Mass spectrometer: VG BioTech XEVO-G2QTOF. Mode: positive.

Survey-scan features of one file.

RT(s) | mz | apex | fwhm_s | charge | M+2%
730 | 349.178 | 6.3e2 | 5 | - | -
730 | 351.193 | 4.3e2 | 0 | 1 | -
730 | 146.979 | 6.2e2 | 3 | - | -
730 | 289.142 | 7.0e2 | 6 | 1 | -
731 | 367.189 | 5.0e2 | 2 | - | -
731 | 171.149 | 6.7e2 | 2 | - | -
731 | 207.158 | 3.8e2 | 3 | - | -
731 | 245.107 | 4.9e2 | 1 | - | -
731 | 427.381 | 5.7e2 | 1 | - | -
731 | 236.145 | 5.0e2 | 2 | - | -
732 | 335.194 | 3.7e2 | 2 | - | -
732 | 427.373 | 3.6e2 | 1 | - | -
732 | 351.196 | 4.3e2 | 2 | - | -
732 | 349.172 | 4.0e2 | 0 | - | -
733 | 124.088 | 4.7e2 | 1 | - | -
733 | 236.961 | 4.3e2 | 1 | - | -
733 | 236.965 | 6.0e2 | 1 | - | -
733 | 367.185 | 5.8e2 | 1 | - | -
734 | 207.159 | 4.4e2 | 3 | - | -
734 | 289.141 | 8.5e2 | 8 | - | -
734 | 367.191 | 4.2e2 | 2 | - | -
734 | 349.179 | 5.2e2 | 2 | - | -
734 | 236.142 | 5.7e2 | 3 | - | -
735 | 236.964 | 5.0e2 | 1 | - | -
735 | 465.328 | 3.8e2 | 1 | - | -
735 | 124.089 | 5.3e2 | 1 | - | -
735 | 171.144 | 4.3e2 | 2 | - | -
735 | 335.200 | 4.5e2 | 1 | - | -
735 | 347.182 | 3.8e2 | 2 | - | -
735 | 338.340 | 3.6e2 | 2 | - | -
736 | 234.964 | 5.6e2 | 4 | - | -
736 | 349.184 | 5.2e2 | 2 | - | -
736 | 367.188 | 4.6e2 | 3 | - | -
736 | 349.178 | 5.1e2 | 1 | - | -
737 | 354.413 | 5.4e2 | 1 | - | -
737 | 236.961 | 5.2e2 | 1 | - | -
737 | 254.153 | 5.7e2 | 1 | - | -
737 | 124.087 | 5.5e2 | 7 | - | -
737 | 289.145 | 7.2e2 | 1 | - | -
737 | 351.194 | 5.7e2 | 1 | - | -
737 | 349.177 | 5.0e2 | 2 | - | -
738 | 171.149 | 7.1e2 | 2 | - | -
738 | 182.189 | 4.4e2 | 1 | - | -
738 | 354.407 | 4.9e2 | 1 | - | -
738 | 236.145 | 4.6e2 | 2 | 1 | -
738 | 354.413 | 4.5e2 | 2 | - | -
738 | 254.153 | 4.1e2 | 3 | - | -
739 | 242.288 | 3.6e2 | 2 | 1 | -
739 | 236.143 | 5.8e2 | 3 | - | -
739 | 236.965 | 5.8e2 | 4 | - | -
739 | 171.149 | 5.6e2 | 3 | - | -
740 | 234.963 | 5.2e2 | 3 | - | -
740 | 104.107 | 4.8e2 | 4 | - | -
740 | 353.205 | 3.7e2 | 1 | - | -
741 | 236.145 | 5.3e2 | 2 | - | -
741 | 289.143 | 7.0e2 | 2 | - | -
741 | 365.169 | 4.5e2 | 2 | - | -
741 | 354.409 | 5.9e2 | 3 | 1 | -
741 | 335.197 | 5.5e2 | 4 | - | -
742 | 367.191 | 3.9e2 | 2 | - | -
742 | 254.153 | 3.9e2 | 2 | - | -
742 | 351.189 | 3.6e2 | 1 | - | -
742 | 207.162 | 3.6e2 | 3 | - | -
743 | 234.963 | 5.4e2 | 2 | - | -
743 | 124.084 | 4.9e2 | 1 | - | -
744 | 130.156 | 5.5e2 | 0 | - | -
744 | 234.962 | 4.8e2 | 1 | - | -
744 | 289.141 | 7.3e2 | 2 | - | -
744 | 354.415 | 4.8e2 | 2 | - | -
745 | 236.963 | 5.4e2 | 4 | - | -
745 | 365.174 | 4.3e2 | 0 | - | -
745 | 234.965 | 5.8e2 | 2 | - | -
745 | 349.181 | 4.4e2 | 1 | - | -
746 | 351.194 | 5.0e2 | 1 | - | -
746 | 335.201 | 4.7e2 | 1 | - | -
746 | 234.960 | 4.2e2 | 1 | - | -
746 | 171.147 | 5.2e2 | 1 | - | -
747 | 254.153 | 3.9e2 | 1 | - | -
747 | 367.182 | 3.8e2 | 1 | - | -
747 | 365.171 | 3.7e2 | 4 | - | -
747 | 124.088 | 4.5e2 | 2 | - | -
747 | 354.409 | 6.8e2 | 8 | - | -
747 | 236.966 | 4.4e2 | 1 | - | -
747 | 111.092 | 3.8e2 | 1 | - | -
747 | 236.141 | 4.3e2 | 4 | - | -
747 | 254.157 | 4.2e2 | 2 | - | -
748 | 236.960 | 3.9e2 | 2 | - | -
749 | 349.174 | 3.6e2 | 3 | - | -
749 | 254.150 | 3.6e2 | 1 | - | -
749 | 367.186 | 3.6e2 | 1 | - | -
750 | 557.096 | 1.1e3 | 7 | - | -
750 | 558.094 | 6.5e2 | 4 | - | -
750 | 236.145 | 5.9e2 | 2 | - | -
750 | 536.170 | 5.8e2 | 4 | - | -
750 | 335.200 | 4.4e2 | 2 | - | -
750 | 242.286 | 3.6e2 | 1 | - | -
750 | 349.182 | 5.7e2 | 1 | - | -
751 | 207.159 | 3.9e2 | 1 | - | -
751 | 559.105 | 3.7e2 | 1 | - | -
751 | 536.164 | 5.4e2 | 5 | - | -
751 | 351.190 | 3.8e2 | 3 | - | -
752 | 234.965 | 5.5e2 | 3 | - | -
752 | 349.178 | 5.0e2 | 1 | - | -
752 | 236.962 | 5.5e2 | 3 | - | -
753 | 335.199 | 5.4e2 | 1 | - | -
753 | 289.141 | 7.4e2 | 10 | - | -
753 | 537.167 | 3.9e2 | 2 | - | -
753 | 559.092 | 4.2e2 | 0 | - | -
753 | 367.183 | 4.1e2 | 1 | - | -
754 | 104.107 | 6.6e2 | 1 | - | -
754 | 335.200 | 4.3e2 | 3 | - | -
754 | 349.170 | 3.7e2 | 1 | - | -
754 | 367.190 | 4.0e2 | 4 | - | -
754 | 207.160 | 3.9e2 | 1 | - | -
755 | 557.103 | 5.5e2 | 1 | - | -
755 | 536.162 | 3.7e2 | 2 | - | -
755 | 236.964 | 4.4e2 | 1 | - | -
755 | 242.285 | 4.5e2 | 1 | - | -
755 | 234.965 | 4.9e2 | 4 | - | -
755 | 254.151 | 4.5e2 | 4 | - | -
756 | 351.195 | 4.1e2 | 2 | - | -
756 | 111.092 | 4.0e2 | 1 | - | -
756 | 367.191 | 4.8e2 | 1 | - | -
757 | 349.179 | 5.7e2 | 3 | - | -
757 | 130.159 | 1.0e3 | 4 | - | -
757 | 236.962 | 6.7e2 | 3 | - | -
757 | 289.140 | 6.3e2 | 2 | - | -
758 | 335.198 | 4.4e2 | 1 | 1 | -
759 | 351.192 | 3.8e2 | 2 | - | -
759 | 254.154 | 7.3e2 | 4 | - | -
759 | 182.190 | 4.8e2 | 5 | - | -
760 | 236.144 | 5.8e2 | 5 | 1 | -
760 | 254.152 | 6.9e2 | 2 | - | -
760 | 234.962 | 5.5e2 | 4 | - | -
760 | 104.107 | 9.7e2 | 6 | - | -
760 | 335.200 | 3.9e2 | 1 | - | -
760 | 236.959 | 5.0e2 | 1 | - | -
760 | 349.177 | 4.8e2 | 3 | - | -
760 | 289.140 | 7.2e2 | 4 | - | -
760 | 236.141 | 5.2e2 | 2 | - | -
761 | 236.963 | 4.6e2 | 1 | - | -
761 | 171.149 | 4.8e2 | 5 | - | -
761 | 254.157 | 3.6e2 | 1 | - | -
761 | 335.196 | 4.3e2 | 1 | - | -
761 | 367.184 | 3.8e2 | 1 | - | -
761 | 254.147 | 4.3e2 | 2 | - | -
762 | 335.201 | 5.1e2 | 3 | - | -
762 | 111.091 | 5.4e2 | 4 | - | -
762 | 234.964 | 5.4e2 | 3 | - | -
763 | 153.136 | 6.3e2 | 1 | - | -
764 | 367.186 | 4.6e2 | 4 | - | -
764 | 289.145 | 6.0e2 | 2 | - | -
764 | 289.139 | 7.0e2 | 2 | - | -
765 | 349.177 | 5.7e2 | 4 | - | -
765 | 153.141 | 4.1e2 | 1 | - | -
765 | 124.087 | 6.4e2 | 4 | - | -
766 | 236.963 | 5.3e2 | 4 | - | -
766 | 236.142 | 4.4e2 | 1 | - | -
766 | 254.154 | 3.8e2 | 2 | - | -
766 | 171.146 | 3.9e2 | 1 | - | -
766 | 188.020 | 5.0e2 | 1 | - | -
766 | 355.928 | 4.5e2 | 1 | - | -
766 | 391.040 | 3.9e2 | 1 | - | -
766 | 260.978 | 3.9e2 | 1 | - | -
766 | 392.038 | 8.6e2 | 1 | - | -
766 | 190.980 | 6.9e2 | 1 | - | -
766 | 411.093 | 6.6e2 | 1 | - | -
766 | 249.123 | 5.9e2 | 1 | - | -
766 | 365.162 | 5.2e2 | 1 | - | -
766 | 99.968 | 5.0e2 | 0 | - | -
766 | 226.012 | 4.7e2 | 1 | - | -
766 | 177.091 | 3.7e2 | 0 | - | -
767 | 138.055 | 8.2e2 | 1 | - | -
767 | 313.901 | 7.7e2 | 1 | - | -
767 | 125.971 | 7.6e2 | 0 | - | -
767 | 382.926 | 7.4e2 | 1 | - | -
767 | 142.086 | 7.1e2 | 1 | - | -
767 | 88.076 | 6.0e2 | 1 | - | -
767 | 182.022 | 5.9e2 | 1 | - | -
767 | 335.073 | 5.4e2 | 1 | - | -
767 | 136.062 | 4.7e2 | 1 | - | -
767 | 132.100 | 4.5e2 | 1 | - | -
767 | 250.133 | 4.5e2 | 1 | - | -
767 | 114.017 | 4.3e2 | 1 | - | -
767 | 116.070 | 4.3e2 | 1 | - | -
767 | 118.086 | 3.9e2 | 1 | - | -
767 | 127.038 | 8.2e2 | 1 | - | -
767 | 121.063 | 8.1e2 | 1 | - | -
767 | 393.062 | 6.0e2 | 1 | - | -
767 | 438.047 | 5.8e2 | 1 | - | -
767 | 138.089 | 3.7e2 | 1 | - | -
767 | 176.010 | 9.8e2 | 1 | - | -
767 | 145.049 | 7.0e2 | 1 | - | -
767 | 85.028 | 4.7e2 | 1 | - | -
767 | 449.107 | 8.9e2 | 1 | - | -
767 | 200.024 | 6.0e2 | 2 | - | -
767 | 218.979 | 3.8e2 | 1 | - | -
767 | 137.964 | 7.1e2 | 3 | - | -
767 | 221.992 | 4.4e2 | 1 | - | -
767 | 236.990 | 4.4e2 | 1 | - | -
